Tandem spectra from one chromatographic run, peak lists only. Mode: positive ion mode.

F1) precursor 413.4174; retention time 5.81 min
170.9765 (6), 189.0991 (9), 301.1793 (100), 302.2350 (16), 315.2583 (4), 337.2693 (7), 357.3989 (3), 367.2470 (10), 368.1047 (11), 369.2470 (12), 370.1162 (4), 385.1988 (3), 395.0550 (7), 395.6960 (18)

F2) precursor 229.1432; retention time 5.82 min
83.1130 (5), 101.1028 (2), 111.1115 (6), 129.0788 (35), 141.1120 (5), 142.1424 (4), 147.0670 (40), 183.0775 (2), 193.1190 (12), 197.0207 (2), 211.1385 (100)

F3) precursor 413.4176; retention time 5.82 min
171.1059 (7), 189.1234 (10), 287.0937 (3), 301.2418 (100), 302.2602 (13), 337.3395 (5), 338.6622 (4), 339.7790 (3), 367.2860 (13), 368.1005 (5), 369.1624 (8), 380.8914 (3), 394.7242 (3), 396.2905 (4)

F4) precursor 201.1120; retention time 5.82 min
88.1043 (6), 111.0834 (29), 129.0622 (98), 145.1632 (2), 147.0608 (7), 153.0694 (2), 154.9387 (4), 156.9723 (6), 165.1642 (3), 169.0209 (5), 173.0774 (3), 183.0816 (100)

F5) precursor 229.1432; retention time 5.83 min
111.0909 (6), 129.1016 (30), 141.1817 (4), 142.1182 (4), 147.0695 (37), 183.0440 (3), 193.1099 (12), 197.0450 (2), 201.0822 (3), 211.1595 (100)

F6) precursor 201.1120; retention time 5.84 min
88.0967 (6), 101.0939 (4), 111.0937 (32), 129.0663 (99), 145.1144 (2), 147.1038 (7), 153.0982 (2), 154.9786 (5), 157.0262 (7), 168.9904 (5), 173.1022 (3), 183.0829 (100)

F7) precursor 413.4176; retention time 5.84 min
171.0240 (5), 189.0398 (7), 287.2624 (5), 301.2293 (100), 302.2454 (15), 337.3080 (11), 340.3103 (9), 353.2055 (4), 367.2399 (17), 368.1808 (6), 369.2673 (13), 381.3632 (10), 395.2789 (20), 396.1706 (5)

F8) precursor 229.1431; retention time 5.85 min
101.1330 (3), 111.1311 (6), 129.0778 (33), 141.1272 (3), 142.1151 (3), 147.0670 (37), 185.0595 (2), 193.1318 (13), 201.1586 (2), 211.1535 (100)

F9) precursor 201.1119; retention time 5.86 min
111.0855 (26), 129.0877 (98), 147.0929 (8), 155.0037 (5), 157.0079 (6), 159.1011 (2), 165.1165 (3), 169.0552 (5), 173.0794 (3), 183.1050 (100)

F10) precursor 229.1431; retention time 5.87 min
111.0786 (6), 129.0880 (31), 141.0746 (4), 147.0815 (39), 183.0643 (3), 193.1117 (13), 201.0428 (2), 211.1553 (100)

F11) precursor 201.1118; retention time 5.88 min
111.0876 (28), 129.0914 (93), 147.0940 (6), 153.1623 (3), 155.0764 (5), 157.0215 (7), 165.0965 (3), 169.0226 (5), 173.0835 (3), 183.1200 (100)

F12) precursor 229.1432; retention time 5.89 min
111.0741 (7), 129.1025 (31), 141.1236 (4), 142.1573 (4), 147.0948 (36), 183.0215 (2), 185.0649 (2), 193.2262 (11), 201.0330 (2), 211.1335 (100)

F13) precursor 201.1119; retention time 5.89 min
88.1169 (3), 101.0933 (4), 111.0872 (29), 129.0627 (92), 147.0239 (8), 155.0439 (4), 157.0158 (5), 165.1464 (2), 169.0339 (4), 173.0587 (3), 183.1089 (100)

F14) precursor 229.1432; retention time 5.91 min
111.0726 (6), 129.0659 (32), 141.1122 (4), 142.1233 (3), 147.0396 (39), 182.9944 (2), 193.1356 (12), 197.0441 (2), 201.0337 (3), 211.1265 (100)

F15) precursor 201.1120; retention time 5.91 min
101.1213 (4), 111.1008 (29), 129.0734 (97), 147.1034 (8), 155.1200 (4), 157.0167 (6), 165.1436 (2), 169.0590 (4), 173.1553 (3), 183.1339 (100)

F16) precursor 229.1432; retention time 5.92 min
71.0812 (2), 101.1200 (3), 111.0826 (6), 129.0713 (31), 147.1155 (39), 183.0319 (3), 193.1388 (11), 197.1529 (3), 211.1252 (100)

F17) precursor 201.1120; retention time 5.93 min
101.1284 (4), 111.1079 (30), 129.1079 (97), 147.0790 (7), 155.0374 (5), 157.0395 (6), 159.1227 (2), 165.1388 (3), 169.0713 (5), 173.0255 (3), 183.1230 (100)

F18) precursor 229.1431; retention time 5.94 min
111.1308 (6), 129.0951 (33), 141.1289 (5), 142.1465 (4), 147.0705 (37), 183.0607 (2), 193.1344 (12), 211.1248 (100)

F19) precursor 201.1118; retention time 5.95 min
88.0944 (3), 101.0947 (4), 111.0824 (30), 129.0441 (96), 147.1047 (7), 153.0662 (2), 155.0348 (4), 156.9836 (7), 165.1003 (3), 169.0001 (4), 173.0326 (4), 183.0744 (100)

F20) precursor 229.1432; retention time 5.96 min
111.0998 (7), 129.1251 (33), 141.1528 (4), 142.1498 (4), 147.0961 (42), 183.0533 (3), 185.0425 (2), 193.1411 (14), 211.1481 (100), 211.7502 (4)

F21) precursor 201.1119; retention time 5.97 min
88.1006 (4), 101.1116 (4), 111.0719 (28), 129.0519 (95), 145.1001 (2), 147.0423 (8), 154.9907 (6), 156.9912 (7), 165.1635 (3), 169.1280 (4), 173.0549 (3), 183.0865 (100)

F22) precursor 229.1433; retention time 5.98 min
129.0783 (33), 141.1224 (4), 142.1081 (3), 147.0809 (41), 183.1251 (3), 185.1077 (3), 193.1141 (11), 197.0585 (2), 211.1541 (100)

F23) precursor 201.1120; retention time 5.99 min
88.0715 (4), 101.0997 (3), 111.0743 (27), 129.0615 (94), 147.0577 (8), 153.0663 (3), 154.9924 (4), 156.9776 (7), 165.1533 (3), 169.0031 (4), 173.0521 (3), 183.0593 (100)

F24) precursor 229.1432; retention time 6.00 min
83.1160 (4), 111.1016 (5), 129.0508 (30), 141.1097 (5), 142.1016 (3), 147.0771 (37), 182.9671 (3), 184.9498 (2), 193.0957 (10), 201.0193 (2), 211.1213 (100)

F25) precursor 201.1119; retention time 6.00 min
101.0869 (4), 111.0932 (30), 129.0815 (98), 145.1379 (2), 147.1620 (6), 155.0047 (5), 157.0086 (7), 165.0837 (3), 169.0792 (4), 173.0909 (4), 183.1056 (100)

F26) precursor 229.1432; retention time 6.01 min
111.1374 (7), 129.1383 (33), 141.1602 (4), 142.1681 (3), 147.1221 (39), 183.0050 (2), 185.1016 (2), 193.2097 (11), 201.1102 (2), 211.1712 (100)

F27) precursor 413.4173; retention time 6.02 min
170.9831 (6), 189.0565 (9), 255.1550 (4), 269.2035 (4), 287.3157 (4), 301.2500 (100), 302.2235 (15), 337.3051 (9), 339.4072 (6), 367.2737 (19), 368.0469 (9), 369.2594 (15), 381.4232 (13), 395.3839 (23)

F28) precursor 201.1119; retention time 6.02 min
88.0864 (3), 101.1107 (4), 111.0603 (28), 129.0719 (100), 147.0683 (8), 153.1608 (2), 154.9679 (4), 156.9893 (6), 165.0431 (3), 169.1213 (4), 173.1435 (3), 183.1060 (98)

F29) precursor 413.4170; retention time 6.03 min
170.9582 (11), 189.0596 (9), 301.1782 (100), 302.2900 (11), 315.2909 (7), 337.3455 (14), 339.3555 (18), 357.4402 (6), 367.2405 (14), 368.2104 (9), 369.3708 (19), 381.3685 (10), 395.3408 (30), 396.1164 (14)

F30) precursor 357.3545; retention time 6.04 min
247.2949 (16), 267.2027 (16), 269.1712 (20), 271.1411 (31), 285.2043 (13), 295.2220 (18), 297.0784 (52), 311.1411 (100), 312.1184 (44), 313.1561 (20), 314.1954 (16), 325.3301 (62), 329.9680 (15), 338.7879 (61)

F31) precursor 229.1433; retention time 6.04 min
83.1115 (4), 88.1214 (3), 101.1375 (3), 111.0800 (6), 129.1079 (34), 141.0887 (5), 142.0989 (3), 147.0611 (41), 183.0150 (3), 185.0571 (2), 193.1036 (12), 197.0874 (2), 211.1422 (100), 211.7547 (3)

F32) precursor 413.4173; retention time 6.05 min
171.1412 (9), 189.0403 (8), 287.2319 (5), 301.2257 (100), 302.2664 (20), 337.3293 (12), 339.3311 (4), 340.3663 (19), 367.2399 (20), 368.2250 (10), 369.2894 (16), 381.3952 (20), 395.3607 (39), 396.4496 (8)

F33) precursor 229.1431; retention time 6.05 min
83.1069 (4), 88.0980 (3), 111.0730 (6), 129.0612 (30), 141.0828 (5), 142.0768 (3), 147.0452 (38), 185.0901 (2), 193.1064 (11), 197.0490 (2), 200.9300 (3), 211.1419 (100)

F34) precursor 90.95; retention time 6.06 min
63.0837 (4), 72.0753 (21), 73.0412 (100), 73.9850 (5)

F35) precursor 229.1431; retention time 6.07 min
83.1190 (4), 88.0885 (3), 101.1126 (3), 111.0609 (5), 129.0846 (30), 141.0813 (4), 142.0939 (3), 147.0611 (38), 182.9922 (2), 193.0796 (12), 201.0435 (2), 211.1052 (100)

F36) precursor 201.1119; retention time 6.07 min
101.1300 (4), 111.0906 (28), 129.0937 (98), 145.1339 (2), 147.1044 (7), 153.0883 (2), 155.0603 (4), 157.0196 (6), 165.1892 (3), 169.0855 (3), 173.1704 (3), 183.1449 (100)

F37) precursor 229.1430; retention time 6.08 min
101.1069 (3), 111.0559 (7), 129.0573 (33), 141.0834 (5), 142.0337 (4), 147.0517 (42), 183.0800 (2), 184.8921 (3), 193.1014 (12), 201.1162 (2), 211.0949 (100)

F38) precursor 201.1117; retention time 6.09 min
88.1017 (3), 101.1076 (4), 111.0831 (31), 129.0707 (100), 145.1224 (2), 147.0829 (7), 155.0876 (4), 156.9862 (7), 165.1837 (3), 169.0532 (4), 173.0211 (3), 183.0578 (100)

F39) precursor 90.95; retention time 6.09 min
58.0506 (4), 59.0881 (34), 61.0071 (23), 63.0814 (8), 73.0253 (100), 73.9548 (21), 79.1080 (5)

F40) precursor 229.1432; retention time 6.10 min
83.0908 (5), 88.0931 (4), 111.0500 (5), 129.0487 (31), 141.0871 (4), 142.0703 (3), 147.0432 (40), 183.0220 (3), 193.0871 (13), 200.9875 (3), 211.1012 (100), 211.7532 (3)

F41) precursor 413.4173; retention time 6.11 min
170.9579 (7), 189.0191 (6), 301.2795 (100), 302.3369 (12), 315.2680 (4), 325.3878 (4), 337.1699 (11), 340.3413 (9), 357.4010 (5), 367.2785 (12), 368.1596 (4), 369.3342 (11), 381.4283 (14), 395.4301 (26)

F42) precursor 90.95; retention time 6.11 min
59.0586 (38), 61.0334 (9), 63.0916 (5), 72.0598 (24), 72.9812 (100), 74.0319 (15), 79.9709 (2)

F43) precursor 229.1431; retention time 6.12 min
111.0987 (6), 129.0678 (33), 141.1308 (4), 142.1837 (2), 147.0594 (41), 182.9952 (2), 193.0914 (13), 211.1430 (100)

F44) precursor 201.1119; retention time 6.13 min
88.0935 (6), 111.1077 (30), 129.0703 (99), 147.0700 (7), 154.9724 (4), 156.9945 (8), 165.0891 (3), 169.0271 (3), 173.1205 (3), 183.0845 (100)

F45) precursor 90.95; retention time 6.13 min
59.0650 (37), 61.0802 (23), 62.0880 (19), 63.0500 (13), 72.0365 (26), 73.0676 (100), 74.0262 (14), 79.0104 (4)

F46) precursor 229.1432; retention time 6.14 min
83.1179 (4), 88.0943 (3), 101.1099 (3), 111.0844 (6), 129.0329 (33), 141.0748 (4), 142.0876 (3), 147.0677 (39), 183.0352 (3), 193.0980 (13), 211.0839 (100), 211.7558 (3)

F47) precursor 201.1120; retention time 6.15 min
101.1248 (4), 111.1017 (29), 129.0824 (94), 147.0800 (7), 155.0932 (4), 157.0084 (7), 165.1188 (2), 169.0941 (4), 173.0617 (4), 183.1208 (100)

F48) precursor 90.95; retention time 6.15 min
59.0429 (100), 64.0479 (7), 71.9975 (42), 74.0081 (27)

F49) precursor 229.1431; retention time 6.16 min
83.1121 (4), 111.1004 (6), 129.0924 (36), 141.1402 (4), 142.1080 (3), 147.0816 (43), 183.0747 (2), 193.1343 (13), 211.1049 (100), 211.7670 (4)

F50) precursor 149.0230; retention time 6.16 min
103.0502 (2), 105.0179 (8), 117.0381 (3), 119.0405 (5), 120.9887 (100), 131.0218 (83), 131.9473 (12), 133.0945 (5)

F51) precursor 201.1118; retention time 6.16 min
101.1158 (4), 111.0978 (29), 129.0794 (96), 145.0884 (2), 147.0934 (7), 153.0664 (2), 155.0350 (4), 157.0927 (8), 165.1346 (3), 169.0374 (4), 173.0898 (3), 183.0871 (100)

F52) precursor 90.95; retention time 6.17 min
55.0622 (5), 58.9725 (100), 61.0584 (49), 63.0630 (32), 64.0695 (4), 70.0745 (8), 73.9372 (38)

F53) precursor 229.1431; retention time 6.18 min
83.0974 (4), 88.0932 (3), 111.0809 (6), 129.0776 (34), 141.1721 (4), 142.1053 (3), 147.0630 (39), 183.0350 (3), 193.0939 (12), 211.1267 (100)

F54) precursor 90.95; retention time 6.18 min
54.9835 (5), 59.0845 (100), 74.0280 (19), 75.0463 (22), 81.0275 (4)

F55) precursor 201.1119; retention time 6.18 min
101.1076 (4), 111.0901 (28), 129.0699 (97), 147.0544 (7), 155.0072 (5), 156.9814 (6), 165.0922 (3), 169.0894 (4), 172.9931 (3), 183.1082 (100)

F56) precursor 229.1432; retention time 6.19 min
83.1159 (4), 88.0658 (3), 101.1029 (3), 111.1025 (6), 129.0891 (33), 141.0772 (5), 142.0946 (3), 147.0471 (37), 193.1165 (12), 197.0720 (2), 211.1278 (100)

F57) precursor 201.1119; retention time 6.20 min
101.1371 (4), 111.1015 (29), 129.0925 (96), 147.0885 (7), 153.1364 (2), 155.0943 (3), 157.0311 (7), 165.1952 (3), 169.1052 (3), 173.0647 (3), 183.1205 (100)

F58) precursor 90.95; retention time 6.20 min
55.0432 (4), 58.9774 (30), 61.0243 (13), 62.0786 (13), 63.0923 (3), 72.0795 (23), 72.9918 (100), 73.9718 (10)

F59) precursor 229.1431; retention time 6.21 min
129.1115 (33), 141.1194 (4), 142.0986 (3), 147.1073 (39), 183.0160 (2), 185.0761 (2), 193.1263 (12), 211.1262 (100)

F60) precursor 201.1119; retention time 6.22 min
101.1125 (4), 111.1235 (31), 129.1005 (97), 147.1275 (6), 153.1159 (2), 155.0737 (4), 157.0513 (6), 159.1384 (2), 165.1221 (3), 169.1449 (3), 173.1073 (3), 183.1010 (100)

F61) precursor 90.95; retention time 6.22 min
59.0743 (31), 61.0938 (6), 62.0742 (25), 72.0557 (26), 73.0264 (100)

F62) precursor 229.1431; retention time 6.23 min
111.0789 (6), 129.1023 (32), 141.1642 (5), 147.1156 (40), 193.1361 (12), 211.1569 (100)

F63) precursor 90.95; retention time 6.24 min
58.0560 (4), 59.0754 (36), 61.0499 (14), 73.0192 (100), 73.9885 (11), 79.0031 (4), 80.0246 (3), 81.0902 (4)

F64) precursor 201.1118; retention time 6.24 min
101.1304 (4), 111.1332 (30), 129.1513 (91), 147.1187 (7), 155.0121 (4), 157.0320 (6), 165.1317 (3), 169.0568 (3), 173.1059 (2), 183.1195 (100)

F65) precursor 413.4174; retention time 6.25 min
171.0019 (10), 189.0056 (10), 269.2506 (7), 301.2419 (100), 302.2784 (16), 337.2919 (8), 339.4103 (6), 340.4230 (14), 367.1738 (14), 368.0168 (8), 369.3280 (8), 381.2480 (14), 395.2643 (19), 396.2635 (7)

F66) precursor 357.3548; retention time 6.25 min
267.0906 (3), 269.1371 (3), 270.1498 (3), 285.1360 (4), 295.2981 (3), 297.0803 (9), 311.0627 (25), 312.0310 (13), 313.1701 (5), 314.0159 (3), 325.2546 (14), 327.1610 (3), 339.3812 (100), 340.1169 (11)

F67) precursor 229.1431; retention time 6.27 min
88.1073 (4), 101.0886 (2), 111.1092 (6), 129.0859 (30), 141.1508 (4), 142.1696 (2), 147.0475 (37), 183.0930 (2), 193.1331 (12), 211.1509 (100)

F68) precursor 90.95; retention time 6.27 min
58.0240 (5), 59.0711 (23), 59.9133 (4), 63.0862 (5), 73.0490 (100), 74.0204 (10), 75.0639 (5)

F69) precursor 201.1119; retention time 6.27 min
101.1174 (5), 111.1211 (28), 129.0871 (100), 147.1044 (6), 153.1151 (2), 155.0299 (4), 157.0065 (6), 165.1210 (3), 169.0167 (3), 173.1889 (2), 183.0892 (96)

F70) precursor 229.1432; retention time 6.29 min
83.0875 (4), 88.1000 (4), 101.1087 (3), 111.0955 (7), 129.0756 (31), 141.0871 (4), 142.0497 (3), 147.0577 (38), 182.9949 (2), 193.1056 (12), 197.0155 (2), 211.1012 (100)

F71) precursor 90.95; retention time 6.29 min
59.0839 (26), 63.0916 (4), 72.0577 (20), 73.0633 (100), 74.0471 (5)

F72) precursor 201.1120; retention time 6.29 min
101.1257 (4), 111.0680 (30), 129.0778 (100), 147.0960 (7), 155.1108 (4), 156.9796 (6), 165.1073 (3), 169.1202 (3), 172.9729 (2), 183.1050 (100)

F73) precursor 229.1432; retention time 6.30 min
83.1039 (4), 88.1202 (4), 101.0786 (2), 111.0787 (7), 129.0508 (30), 141.0934 (4), 142.0991 (3), 147.0607 (37), 193.1120 (14), 197.1455 (2), 211.1144 (100)

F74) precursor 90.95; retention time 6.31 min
58.0546 (2), 59.0755 (18), 61.0771 (26), 62.0692 (24), 63.0570 (10), 73.0271 (100), 74.0471 (19), 79.0081 (6)

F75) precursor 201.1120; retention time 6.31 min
101.0794 (4), 111.0421 (29), 129.0504 (92), 147.0298 (7), 153.1202 (2), 154.9976 (3), 156.9473 (5), 165.0935 (3), 169.1246 (3), 173.0772 (3), 183.0776 (100)

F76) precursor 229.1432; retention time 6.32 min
83.1102 (4), 88.1253 (3), 111.0968 (6), 129.0712 (32), 141.1234 (4), 142.1762 (2), 147.0779 (37), 193.1377 (11), 211.1311 (100)

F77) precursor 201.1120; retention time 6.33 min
101.1111 (4), 111.1062 (32), 129.0731 (98), 147.0625 (8), 153.1749 (2), 154.9998 (4), 156.9970 (6), 165.1186 (3), 169.1365 (3), 173.1572 (3), 183.0945 (100)

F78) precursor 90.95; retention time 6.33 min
63.0829 (7), 73.0329 (100), 74.0637 (6), 75.0718 (4)

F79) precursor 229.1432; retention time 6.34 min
83.1101 (4), 88.1231 (3), 101.0819 (2), 111.1004 (6), 129.0752 (32), 142.0986 (3), 147.0728 (40), 182.9841 (2), 185.0088 (2), 193.0995 (11), 211.1267 (100)

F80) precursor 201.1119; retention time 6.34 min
88.1124 (5), 111.0667 (30), 129.0648 (94), 147.0560 (7), 153.0862 (2), 154.9973 (5), 156.9704 (7), 165.1329 (2), 169.0519 (3), 173.0805 (3), 183.0776 (100)

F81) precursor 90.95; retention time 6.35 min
55.0781 (2), 58.9607 (33), 61.0762 (7), 63.0525 (3), 72.0749 (16), 73.0836 (100)

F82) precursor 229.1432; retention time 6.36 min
83.1178 (4), 88.1058 (3), 111.0719 (6), 129.0598 (33), 141.1051 (5), 142.1143 (3), 147.0702 (43), 182.9583 (2), 193.1718 (12), 197.0536 (2), 211.0790 (100), 211.7677 (2)

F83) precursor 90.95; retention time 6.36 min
59.0259 (28), 73.0697 (100), 74.0320 (9)

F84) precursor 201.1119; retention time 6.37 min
101.0671 (5), 111.0312 (28), 129.0558 (97), 145.1252 (2), 147.0470 (6), 153.1577 (3), 155.0815 (4), 156.9734 (6), 159.1153 (2), 165.1519 (3), 169.0506 (3), 173.0548 (3), 183.0960 (100)

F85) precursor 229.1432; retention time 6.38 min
111.1063 (6), 129.0914 (29), 141.0645 (4), 142.1473 (2), 147.0441 (35), 193.1028 (12), 211.1314 (100)

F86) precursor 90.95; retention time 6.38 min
59.0630 (29), 62.0866 (14), 73.0112 (100), 74.0443 (19), 75.0686 (3)

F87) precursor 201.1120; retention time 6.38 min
101.1040 (4), 111.0788 (30), 129.0622 (94), 147.0613 (7), 155.0138 (4), 157.0109 (6), 165.1021 (2), 169.0429 (3), 173.0155 (3), 183.0767 (100)

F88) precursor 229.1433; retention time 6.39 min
111.1296 (6), 129.1096 (31), 142.1410 (2), 147.1031 (38), 193.1556 (12), 211.1848 (100)

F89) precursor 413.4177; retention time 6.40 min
171.0171 (7), 189.0662 (5), 287.2836 (4), 301.2658 (100), 302.2634 (19), 315.3311 (5), 323.3670 (4), 337.3332 (9), 339.2073 (7), 357.6785 (7), 367.2431 (24), 368.0470 (12), 369.3687 (18), 381.4120 (13)

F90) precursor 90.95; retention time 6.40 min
59.0334 (34), 60.9781 (13), 62.0818 (8), 63.0210 (4), 73.0457 (100), 74.0618 (5)

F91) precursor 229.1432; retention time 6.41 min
88.1230 (4), 111.1138 (6), 129.0928 (32), 141.0810 (5), 142.1231 (4), 147.0752 (42), 182.9886 (3), 185.1073 (2), 193.1306 (12), 201.0766 (2), 211.1404 (100)

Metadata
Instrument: LTQ Orbitrap Velos (Thermo Scientific)
Preparation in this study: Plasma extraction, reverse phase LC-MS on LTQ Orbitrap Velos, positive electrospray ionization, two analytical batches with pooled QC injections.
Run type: pooled QC
Title: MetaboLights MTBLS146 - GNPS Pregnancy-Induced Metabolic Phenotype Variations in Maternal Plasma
